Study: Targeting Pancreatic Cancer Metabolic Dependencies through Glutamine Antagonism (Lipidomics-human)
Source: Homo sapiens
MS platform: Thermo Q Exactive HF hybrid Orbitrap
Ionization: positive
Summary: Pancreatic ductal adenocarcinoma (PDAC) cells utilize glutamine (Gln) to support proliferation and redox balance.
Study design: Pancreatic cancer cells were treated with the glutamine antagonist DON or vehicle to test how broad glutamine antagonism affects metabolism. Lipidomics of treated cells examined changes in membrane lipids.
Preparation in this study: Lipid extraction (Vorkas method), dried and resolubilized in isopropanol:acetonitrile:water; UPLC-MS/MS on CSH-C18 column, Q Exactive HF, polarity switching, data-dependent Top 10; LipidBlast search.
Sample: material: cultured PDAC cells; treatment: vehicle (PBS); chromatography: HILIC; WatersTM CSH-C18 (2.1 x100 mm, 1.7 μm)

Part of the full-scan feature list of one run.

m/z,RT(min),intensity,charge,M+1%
88.0400,8.02,7.7e4,-,-
89.0733,8.02,5.7e4,-,-
486.1187,8.02,2.7e4,-,-
89.0825,8.02,2.1e4,-,-
154.0723,8.04,1.1e5,-,-
121.5088,8.04,8.7e4,-,-
121.4864,8.04,5.9e4,-,-
77.7740,8.04,4.6e4,-,-
77.7400,8.04,4.6e4,-,-
166.1074,8.04,3.1e4,-,-
253.0060,8.04,2.9e4,-,-
121.0399,8.04,2.7e4,-,-
217.1063,8.04,2.3e4,-,-
161.0921,8.04,2.1e4,-,-
262.1282,8.04,2.1e4,-,-
156.1067,8.07,1.7e5,-,-
133.0597,8.07,9.0e4,-,-
157.0714,8.07,8.4e4,-,-
194.0222,8.07,6.2e4,-,-
157.0761,8.07,3.1e4,-,-
77.7292,8.07,3.1e4,-,-
172.0403,8.07,2.8e4,-,-
148.0428,8.10,9.3e4,-,-
151.0578,8.10,9.2e4,-,-
121.5072,8.10,9.1e4,-,-
155.0751,8.10,7.7e4,-,-
77.7278,8.10,5.2e4,-,-
89.0424,8.10,4.9e4,-,-
77.7730,8.10,4.7e4,-,-
151.0553,8.10,3.5e4,-,-
134.0312,8.10,3.4e4,-,-
235.0450,8.10,3.3e4,-,-
213.0539,8.10,2.8e4,-,-
219.0675,8.10,2.6e4,-,-
105.0372,8.10,2.2e4,-,-
85.0113,8.10,2.1e4,-,-
212.0402,8.12,1.1e5,-,-
129.1023,8.12,1.1e5,-,-
133.0039,8.12,9.8e4,-,-
154.0565,8.12,8.1e4,-,-
188.0237,8.12,7.7e4,-,-
77.7390,8.12,7.0e4,-,-
121.4855,8.12,5.8e4,-,-
249.0607,8.12,5.8e4,-,-
213.1232,8.12,5.1e4,-,-
200.0359,8.12,5.0e4,-,-
243.0526,8.12,4.8e4,-,-
108.0603,8.12,4.8e4,-,-
236.0726,8.12,4.6e4,-,-
270.0577,8.12,4.3e4,-,-
284.1333,8.12,3.0e4,-,-
276.0717,8.12,2.9e4,-,-
104.0340,8.12,2.7e4,-,-
252.9978,8.12,2.7e4,-,-
147.0633,8.12,2.6e4,-,-
160.0758,8.12,2.6e4,-,-
228.0819,8.12,2.3e4,-,-
259.0115,8.12,2.2e4,-,-
108.0109,8.12,2.0e4,-,-
84.0814,8.15,1.1e5,-,-
77.7624,8.15,6.0e4,-,-
111.0593,8.15,4.7e4,-,-
77.7284,8.15,4.2e4,-,-
229.0315,8.15,3.9e4,-,-
259.0199,8.15,3.0e4,-,-
301.1701,8.15,2.7e4,-,-
117.0573,8.15,2.4e4,-,-
77.7656,8.15,2.4e4,-,-
160.1079,8.15,2.0e4,-,-
156.1080,8.17,1.6e5,-,-
150.0260,8.17,1.4e5,-,-
212.1518,8.17,1.0e5,-,-
170.0601,8.17,5.8e4,-,-
130.0652,8.17,4.8e4,-,-
121.4418,8.17,4.2e4,-,-
272.1251,8.17,3.1e4,-,-
142.0652,8.17,2.3e4,-,-
114.0552,8.17,2.1e4,-,-
150.0920,8.19,1.7e5,-,-
149.0235,8.19,1.1e5,-,-
138.0775,8.19,6.6e4,-,-
284.0700,8.19,4.9e4,-,-
205.1501,8.19,4.4e4,-,-
269.0241,8.19,2.0e4,-,-
132.0811,8.21,1.5e5,-,-
77.7621,8.21,5.3e4,-,-
143.0728,8.21,2.7e4,-,-
246.1295,8.21,2.6e4,-,-
122.0966,8.21,2.0e4,-,-
150.0248,8.23,9.4e4,-,-
199.1998,8.23,6.7e4,-,-
125.1075,8.23,4.4e4,-,-
198.0631,8.23,3.5e4,-,-
158.1540,8.23,3.3e4,-,-
157.0965,8.28,2.5e4,-,-
421.1487,8.28,2.2e4,-,-
244.0792,8.30,1.1e5,-,-
144.0658,8.30,3.6e4,-,-
77.7626,8.30,3.5e4,-,-
216.0299,8.32,4.7e4,-,-
165.1137,8.32,3.8e4,-,-
282.0482,8.32,2.7e4,-,-
147.9838,8.32,2.6e4,-,-
126.0551,8.32,2.1e4,-,-
268.1036,8.34,1.7e5,-,-
204.0869,8.34,1.5e5,-,-
202.1802,8.34,3.6e4,-,-
138.0549,8.37,1.6e5,-,-
145.0139,8.37,2.4e4,-,-
173.0422,8.39,1.3e5,-,-
186.0763,8.39,6.6e4,-,-
170.1177,8.39,2.7e4,-,-
258.1194,8.41,8.0e4,1,10
222.0972,8.41,4.6e4,-,-
77.7382,8.41,2.7e4,-,-
487.1771,8.41,2.0e4,-,-
100.0221,8.46,4.5e4,-,-
187.1079,8.48,1.7e5,1,6
96.9579,8.48,8.7e4,-,-
110.0604,8.51,2.6e4,-,-
121.5078,8.51,2.5e4,-,-
202.9218,8.55,4.6e4,-,-
136.9500,8.55,2.5e4,-,-
122.0273,8.55,1.9e4,-,-
238.0743,8.57,1.2e5,-,-
195.9745,8.57,3.3e4,-,-
186.9442,8.57,2.3e4,-,-
786.1631,8.57,2.3e4,1,30
236.8969,8.60,2.1e4,-,-
86.0607,8.62,7.3e4,-,-
175.0716,8.62,2.6e4,-,-
236.9524,8.62,2.4e4,-,-
217.1182,8.64,1.2e5,1,7
141.0510,8.64,1.2e5,-,-
197.0085,8.64,5.1e4,-,-
172.1333,8.64,3.6e4,-,-
100.0398,8.64,2.8e4,-,-
212.9857,8.64,2.1e4,-,-
174.0388,8.67,4.7e4,-,-
166.0646,8.67,4.3e4,-,-
116.0022,8.67,3.9e4,-,-
144.9276,8.67,2.5e4,-,-
77.7608,8.67,2.4e4,-,-
304.9364,8.67,2.3e4,-,-
127.0504,8.69,1.2e5,-,-
162.9293,8.69,6.6e4,-,-
148.0969,8.69,4.0e4,-,-
155.9820,8.69,3.6e4,-,-
199.0754,8.69,3.0e4,-,-
203.9557,8.69,2.7e4,-,-
130.9330,8.71,3.6e4,-,-
184.1809,8.71,2.4e4,-,-
171.9595,8.73,5.7e4,-,-
212.9860,8.73,2.1e4,-,-
137.9840,8.76,7.5e4,-,-
122.0066,8.76,3.8e4,-,-
129.1025,8.78,1.2e5,-,-
206.1024,8.83,8.8e4,-,-
212.1496,8.83,7.3e4,-,-
100.0248,8.83,2.5e4,-,-
84.0815,8.85,1.5e5,-,-
118.0631,8.85,1.4e5,-,-
257.0738,8.85,1.3e5,-,-
118.1092,8.85,1.2e5,-,-
124.0420,8.85,1.0e5,-,-
72.0703,8.85,7.2e4,-,-
237.0521,8.85,6.2e4,-,-
72.0923,8.85,6.0e4,-,-
273.0480,8.85,2.5e4,-,-
221.0745,8.87,3.4e4,-,-
77.7378,8.90,4.4e4,-,-
124.0758,8.92,6.8e4,-,-
121.5048,8.92,5.0e4,-,-
77.1041,8.92,4.5e4,-,-
121.4823,8.92,3.8e4,-,-
121.4389,8.92,3.3e4,-,-
203.2749,8.92,2.1e4,-,-
188.0543,8.94,1.3e5,-,-
121.4614,8.94,6.7e4,-,-
77.7609,8.94,5.9e4,-,-
121.4836,8.94,5.1e4,-,-
83.0609,8.94,4.3e4,-,-
485.9394,8.94,3.6e4,-,-
320.1426,8.94,3.4e4,-,-
121.5275,8.94,3.1e4,-,-
356.2170,8.94,2.7e4,-,-
117.7825,8.94,2.5e4,-,-
203.1705,8.94,2.2e4,-,-
264.0495,8.94,2.1e4,-,-
123.0969,8.97,1.7e5,-,-
212.0386,8.97,1.1e5,-,-
222.1085,8.97,1.1e5,-,-
314.1378,8.97,1.0e5,-,-
212.1494,8.97,1.0e5,-,-
76.0886,8.97,7.7e4,-,-
162.0501,8.97,7.5e4,-,-
77.7606,8.97,5.8e4,-,-
180.0446,8.97,4.6e4,-,-
77.7271,8.97,4.0e4,-,-
140.0684,8.97,3.8e4,-,-
